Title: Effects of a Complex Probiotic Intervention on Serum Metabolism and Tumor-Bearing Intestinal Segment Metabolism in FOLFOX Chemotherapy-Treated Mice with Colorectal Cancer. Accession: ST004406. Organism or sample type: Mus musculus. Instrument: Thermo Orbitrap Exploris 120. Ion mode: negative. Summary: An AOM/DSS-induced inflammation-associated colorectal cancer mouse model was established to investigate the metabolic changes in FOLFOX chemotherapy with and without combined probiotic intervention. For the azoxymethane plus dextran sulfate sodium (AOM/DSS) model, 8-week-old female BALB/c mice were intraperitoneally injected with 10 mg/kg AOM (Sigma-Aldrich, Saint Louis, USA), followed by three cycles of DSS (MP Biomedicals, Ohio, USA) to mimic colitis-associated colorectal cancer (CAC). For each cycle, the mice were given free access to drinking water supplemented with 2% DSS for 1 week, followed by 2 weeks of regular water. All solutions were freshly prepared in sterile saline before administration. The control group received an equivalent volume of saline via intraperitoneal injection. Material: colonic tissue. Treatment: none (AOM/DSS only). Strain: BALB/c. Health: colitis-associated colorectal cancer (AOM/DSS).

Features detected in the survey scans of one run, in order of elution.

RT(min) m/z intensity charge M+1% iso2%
3.96 116.928 2.6e5 - - -
3.96 132.995 2.6e5 - - -
3.96 82.954 2.4e5 - - -
3.96 173.965 1.9e5 - - -
3.96 180.990 1.7e5 - - -
3.96 307.113 1.6e5 - - -
3.96 166.983 1.5e5 - - -
3.96 203.022 1.5e5 - - -
3.96 516.051 1.4e5 - - -
3.96 198.953 1.4e5 - - -
3.96 147.946 1.3e5 - - -
3.96 101.980 1.2e5 - - -
3.97 385.029 1.2e6 - - -
3.97 270.938 7.4e5 - - -
3.97 330.022 6.2e5 - - -
3.97 287.952 5.8e5 - - -
3.97 312.854 5.0e5 - - -
3.97 154.974 4.2e5 - - -
3.97 245.006 3.4e5 - - -
3.97 289.948 2.9e5 - - -
3.97 130.014 1.6e5 - - -
3.97 290.944 1.4e5 - - -
3.97 348.915 1.2e5 - - -
3.97 276.931 1.1e5 - - -
3.98 356.004 1.0e6 - - -
3.98 419.053 5.2e5 - - -
3.98 475.953 4.8e5 - - -
3.98 451.042 1.4e5 - - -
3.98 174.004 1.0e5 - - -
3.99 256.889 1.3e5 - - -
4.01 97.959 1.4e6 - - -
4.01 236.883 1.3e6 - - -
4.01 254.893 9.6e5 - - -
4.01 330.840 7.3e5 - - -
4.01 156.926 4.9e5 - - -
4.01 198.918 4.6e5 - - -
4.01 79.957 4.2e5 - - -
4.01 175.936 4.0e5 - - -
4.01 176.933 3.8e5 - - -
4.01 198.927 3.4e5 - - -
4.01 276.875 2.8e5 - - -
4.01 294.889 2.8e5 - - -
4.01 505.853 2.4e5 - - -
4.01 661.088 2.4e5 - - -
4.01 179.882 2.3e5 - - -
4.01 238.879 1.9e5 - - -
4.01 178.912 1.8e5 - - -
4.01 1116.222 1.7e5 - - -
4.01 334.993 1.7e5 - - -
4.01 197.921 1.7e5 - - -
4.01 196.910 1.5e5 - - -
4.01 138.970 1.2e5 - - -
4.01 237.882 1.1e5 - - -
4.01 196.913 1.1e5 - - -
4.02 314.863 1.1e6 1 14 25
4.02 259.838 8.4e5 - - -
4.02 330.850 6.4e5 - - -
4.02 412.842 4.9e5 - - -
4.02 220.938 2.1e5 - - -
4.02 275.021 2.1e5 - - -
4.02 428.817 2.0e5 - - -
4.02 563.121 1.6e5 - - -
4.02 332.846 1.3e5 - - -
4.03 456.806 1.4e6 - - -
4.03 472.780 1.1e6 - - -
4.03 218.904 9.2e5 - - -
4.03 434.826 8.2e5 - - -
4.03 450.800 8.2e5 - - -
4.03 576.755 4.2e5 - - -
4.03 434.810 3.6e5 - - -
4.03 354.827 3.3e5 - - -
4.03 488.754 3.2e5 - - -
4.03 570.746 3.2e5 - - -
4.03 554.774 3.1e5 - - -
4.03 474.776 2.7e5 - - -
4.03 234.879 2.4e5 - - -
4.03 452.796 2.3e5 - - -
4.03 458.802 2.3e5 - - -
4.03 368.805 2.2e5 - - -
4.03 466.772 2.2e5 - - -
4.03 690.690 1.8e5 - - -
4.03 217.908 1.8e5 - - -
4.03 532.793 1.7e5 - - -
4.03 586.717 1.5e5 - - -
4.03 260.838 1.5e5 - - -
4.03 621.958 1.2e5 - - -
4.04 238.890 6.2e5 - - -
4.04 196.885 6.0e5 - - -
4.04 606.072 5.8e5 - - -
4.04 158.993 4.7e5 - - -
4.04 592.729 4.2e5 - - -
4.04 118.941 3.3e5 - - -
4.04 608.702 2.1e5 - - -
4.04 178.950 2.1e5 - - -
4.04 276.917 1.2e5 - - -
4.05 270.938 1.4e6 - - -
4.05 251.957 1.1e6 - - -
4.05 200.944 5.7e5 - - -
4.05 226.995 5.4e5 - - -
4.05 270.924 5.0e5 - - -
4.05 178.962 3.7e5 - - -
4.05 265.973 3.6e5 - - -
4.05 253.914 3.5e5 - - -
4.05 404.044 3.3e5 - - -
4.05 269.941 3.3e5 - - -
4.05 181.937 2.9e5 - - -
4.05 218.943 2.8e5 - - -
4.05 254.910 2.7e5 - - -
4.05 330.891 2.4e5 - - -
4.05 402.026 2.4e5 - - -
4.05 314.945 2.3e5 - - -
4.05 208.937 2.2e5 - - -
4.05 282.947 2.1e5 - - -
4.05 398.999 2.0e5 - - -
4.05 312.985 2.0e5 - - -
4.05 276.846 1.9e5 - - -
4.05 324.962 1.8e5 - - -
4.05 377.986 1.7e5 - - -
4.05 298.921 1.6e5 - - -
4.05 392.922 1.6e5 - - -
4.05 251.979 1.6e5 - - -
4.05 354.972 1.5e5 - - -
4.05 280.020 1.5e5 - - -
4.05 260.953 1.3e5 - - -
4.05 246.145 1.3e5 - - -
4.05 352.044 1.2e5 - - -
4.06 194.905 1.1e6 - - -
4.06 110.985 1.1e6 - - -
4.06 153.990 8.4e5 - - -
4.06 444.021 7.5e5 - - -
4.06 266.957 6.2e5 - - -
4.06 337.033 6.1e5 - - -
4.06 312.854 5.5e5 - - -
4.06 550.973 5.0e5 - - -
4.06 366.925 4.6e5 - - -
4.06 257.006 4.5e5 - - -
4.06 289.948 4.3e5 - - -
4.06 309.855 3.9e5 - - -
4.06 310.853 3.7e5 - - -
4.06 314.964 3.4e5 - - -
4.06 306.856 3.3e5 - - -
4.06 243.985 2.9e5 - - -
4.06 168.006 2.8e5 - - -
4.06 311.855 2.7e5 - - -
4.06 347.037 2.6e5 - - -
4.06 272.882 2.6e5 - - -
4.06 308.854 2.1e5 - - -
4.06 240.870 1.9e5 - - -
4.06 196.894 1.7e5 - - -
4.06 466.003 1.6e5 - - -
4.06 210.910 1.5e5 - - -
4.06 254.990 1.4e5 - - -
4.06 238.869 1.3e5 - - -
4.06 312.006 1.3e5 - - -
4.06 330.969 1.3e5 - - -
4.06 384.982 1.2e5 - - -
4.06 313.948 1.2e5 - - -
4.06 242.936 1.2e5 - - -
4.08 111.008 1.4e6 - - -
4.08 503.055 1.1e6 1 14 -
4.08 432.983 1.1e6 - - -
4.08 78.959 9.0e5 - - -
4.08 315.011 6.3e5 - - -
4.08 317.027 6.2e5 - - -
4.08 418.035 6.1e5 - - -
4.08 488.056 5.4e5 - - -
4.08 680.120 5.3e5 - - -
4.08 313.003 5.1e5 - - -
4.08 287.016 4.8e5 - - -
4.08 468.980 4.8e5 - - -
4.08 303.011 4.2e5 - - -
4.08 285.000 4.0e5 - - -
4.08 474.989 3.9e5 - - -
4.08 268.973 3.5e5 - - -
4.08 177.003 3.4e5 - - -
4.08 268.915 3.1e5 - - -
4.08 572.957 3.0e5 - - -
4.08 437.030 2.9e5 - - -
4.08 513.038 2.9e5 - - -
4.08 436.050 2.6e5 - - -
4.08 490.962 2.3e5 - - -
4.08 359.053 1.8e5 - - -
4.08 241.011 1.7e5 - - -
4.08 579.069 1.6e5 - - -
4.08 460.084 1.5e5 - - -
4.08 491.046 1.5e5 - - -
4.08 390.979 1.1e5 - - -
4.09 168.990 1.2e6 - - -
4.09 261.001 1.1e6 - - -
4.09 505.071 9.7e5 - - -
4.09 258.985 7.3e5 - - -
4.09 313.991 6.9e5 - - -
4.09 497.064 6.5e5 - - -
4.09 240.974 6.4e5 - - -
4.09 445.036 4.3e5 - - -
4.09 300.011 3.4e5 - - -
4.09 343.017 2.5e5 - - -
4.09 270.930 2.3e5 - - -
4.09 527.055 2.3e5 - - -
4.09 341.003 2.1e5 - - -
4.09 274.056 2.0e5 - - -
4.09 338.987 1.8e5 - - -
4.09 290.098 1.4e5 - - -
4.09 246.967 1.1e5 - - -
4.09 192.988 1.0e5 - - -
4.10 301.032 1.6e6 1 7 -
4.10 317.098 7.5e5 - - -
4.10 428.057 3.3e5 - - -
4.10 270.001 1.3e5 - - -
4.10 248.983 1.2e5 - - -
4.10 518.068 1.2e5 - - -
4.11 322.043 1.1e6 1 10 -
4.11 613.138 4.8e5 - - -
4.11 253.008 3.9e5 - - -
4.11 290.954 2.3e5 - - -
4.11 383.034 1.3e5 - - -
4.12 78.959 9.9e5 - - -
4.12 255.983 1.8e5 - - -
4.12 303.082 1.6e5 - - -
4.12 621.082 1.6e5 - - -
4.12 334.124 1.2e5 - - -
4.13 132.030 1.0e6 - - -
4.13 216.134 6.2e5 1 10 -
4.13 566.121 3.3e5 - - -
4.13 326.977 1.7e5 - - -
4.13 401.024 1.4e5 - - -
4.13 298.137 1.2e5 - - -
4.13 328.057 1.1e5 - - -
4.14 263.988 3.7e5 - - -
4.14 565.046 3.7e5 1 18 -
4.14 311.014 3.0e5 - - -
4.14 319.006 2.4e5 - - -
4.14 279.962 1.3e5 - - -
4.14 211.000 1.3e5 - - -
4.14 210.991 1.3e5 - - -
4.16 284.017 1.7e6 - - -
4.16 323.027 1.1e6 1 9 -
4.16 138.980 1.1e6 - - -
4.16 228.975 4.2e5 - - -
4.16 291.082 3.8e5 - - -
4.16 285.001 3.6e5 - - -
4.16 547.119 3.0e5 - - -
4.16 302.027 2.5e5 - - -
4.16 329.029 2.1e5 - - -
4.16 487.098 1.9e5 - - -
4.16 242.990 1.9e5 - - -
4.16 260.040 1.7e5 - - -
4.16 344.001 1.5e5 - - -
4.16 363.982 1.5e5 - - -
4.16 266.006 1.4e5 - - -
4.16 298.069 1.2e5 - - -
4.16 209.008 1.1e5 - - -
4.16 220.982 1.1e5 - - -
4.16 246.986 1.0e5 - - -
4.17 306.075 8.3e5 1 12 5
4.17 218.030 5.0e5 - - -
4.17 146.045 2.3e5 - - -
4.17 232.129 2.2e5 - - -
4.17 281.978 2.1e5 - - -
4.17 314.964 2.0e5 - - -
4.17 236.022 1.9e5 - - -
4.17 305.044 1.9e5 1 27 -
4.17 196.985 1.8e5 - - -
4.17 362.049 1.7e5 - - -
4.17 174.040 1.5e5 - - -
4.17 226.011 1.4e5 - - -
4.17 241.001 1.3e5 - - -
4.17 300.995 1.3e5 - - -
4.17 235.991 1.2e5 - - -
4.18 175.024 9.7e5 - - -
4.18 359.063 9.3e5 1 9 42
4.18 132.994 4.9e5 - - -
4.18 285.012 3.6e5 - - -
4.18 435.047 3.2e5 - - -
4.18 375.037 3.1e5 - - -
4.18 272.088 2.1e5 - - -
4.18 441.067 1.9e5 - - -
4.18 157.014 1.5e5 - - -
4.18 422.059 1.3e5 - - -
4.18 457.039 1.3e5 - - -
4.18 449.059 1.3e5 - - -
4.18 301.162 1.2e5 - - -
4.18 320.055 1.1e5 - - -
4.19 445.052 7.1e5 - - -
4.19 236.987 4.2e5 - - -
4.19 235.008 2.6e5 - - -
4.19 652.079 2.5e5 - - -
4.19 467.033 1.3e5 - - -
4.19 382.051 1.1e5 - - -
4.20 282.974 8.2e5 - - -
4.20 330.995 6.6e5 1 13 -
4.20 376.042 4.0e5 - - -
4.20 281.014 2.8e5 - - -
4.20 328.991 2.2e5 - - -
4.20 331.042 1.9e5 - - -
4.20 244.022 1.7e5 - - -
4.20 270.985 1.5e5 - - -
4.20 398.026 1.4e5 - - -
4.20 325.536 1.0e5 - - -
4.21 369.020 6.0e5 1 11 -
4.21 383.014 5.7e5 - - -
4.21 384.994 2.0e5 - - -
4.21 312.985 2.0e5 - - -
4.21 451.024 1.7e5 - - -
4.21 437.034 1.5e5 - - -
4.21 445.005 1.5e5 - - -
4.21 338.038 1.5e5 - - -
4.21 432.016 1.2e5 - - -
4.22 300.048 1.1e6 1 9 -
4.22 275.088 1.1e6 - - -
4.22 204.014 4.1e5 - - -
4.22 273.156 2.7e5 - - -
4.22 466.998 1.5e5 - - -
4.22 243.027 1.5e5 - - -
4.22 190.035 1.1e5 - - -
4.24 243.061 1.7e5 - - -
4.24 145.014 1.5e5 - - -
4.24 199.001 1.2e5 - - -
4.24 283.974 1.1e5 - - -
4.25 350.987 3.6e5 - - -
4.25 101.980 3.3e5 - - -
4.25 211.996 3.0e5 - - -
4.25 110.970 2.4e5 - - -
4.25 255.985 2.2e5 - - -
4.25 368.998 2.0e5 - - -
4.25 302.146 1.8e5 - - -
4.25 315.022 1.8e5 - - -
4.26 261.072 1.1e6 - - -
4.26 651.095 3.5e5 - - -
4.26 254.014 3.4e5 - - -
4.26 673.077 1.1e5 - - -
4.27 262.952 7.3e5 - - -
4.27 117.019 4.3e5 - - -
4.27 272.882 3.4e5 - - -
4.27 340.930 2.4e5 1 18 -
4.27 247.056 2.2e5 - - -
4.27 460.063 1.5e5 - - -
4.27 155.020 1.5e5 - - -
4.27 297.069 1.1e5 - - -
4.27 236.952 1.1e5 - - -
4.28 196.975 4.5e5 - - -
4.28 205.035 1.9e5 - - -
4.28 211.970 1.2e5 - - -
4.28 166.975 1.2e5 - - -
4.28 229.046 1.1e5 - - -
4.30 426.020 7.3e5 1 10 -
4.30 209.975 5.5e5 - - -
4.30 338.065 3.8e5 - - -
4.30 274.140 2.7e5 - - -
4.30 329.999 1.7e5 - - -
4.30 448.003 1.3e5 - - -
4.30 367.925 1.3e5 - - -
4.30 290.966 1.2e5 - - -
4.30 192.961 1.1e5 - - -
4.31 232.952 7.1e5 - - -
4.31 322.043 5.5e5 1 11 -
4.31 244.969 5.3e5 - - -
4.31 310.929 3.7e5 - - -
4.31 214.941 3.1e5 - - -
4.31 307.993 2.5e5 - - -
4.31 254.899 2.4e5 - - -
4.31 176.956 1.9e5 - - -
4.31 310.956 1.9e5 - - -
4.31 258.959 1.6e5 - - -
4.31 274.933 1.3e5 - - -
4.32 628.068 1.7e5 - - -
4.32 131.998 1.2e5 - - -
4.32 170.978 1.1e5 - - -
4.32 311.975 1.0e5 - - -
4.33 289.032 6.6e5 1 9 -
4.33 202.119 3.8e5 - - -
4.33 305.022 1.1e5 - - -
4.33 274.975 1.0e5 - - -
4.34 173.965 5.5e5 - - -
4.34 200.965 4.1e5 - - -
4.34 189.003 2.3e5 - - -
4.34 276.930 1.6e5 - - -
4.34 247.989 1.2e5 - - -
4.36 362.049 1.4e6 1 11 -
4.36 289.114 2.1e5 - - -
4.36 325.008 1.7e5 - - -
4.36 203.023 1.6e5 - - -
4.36 202.026 1.4e5 - - -
4.37 384.031 2.5e5 - - -
4.37 223.019 1.7e5 - - -
4.37 365.030 1.0e5 - - -
4.38 146.965 8.5e5 - - -
4.38 235.953 6.5e5 - - -
4.38 172.957 3.5e5 - - -
4.38 640.138 2.3e5 - - -
4.38 283.027 2.2e5 - - -
4.38 170.991 1.3e5 - - -
4.38 259.140 1.2e5 - - -
4.38 610.111 1.2e5 - - -
4.39 143.991 3.2e5 - - -
4.39 299.005 1.9e5 - - -
4.39 313.930 1.6e5 - - -
4.40 201.025 1.1e6 - - -
4.40 381.007 1.2e5 - - -
4.42 217.002 9.9e5 1 7 -
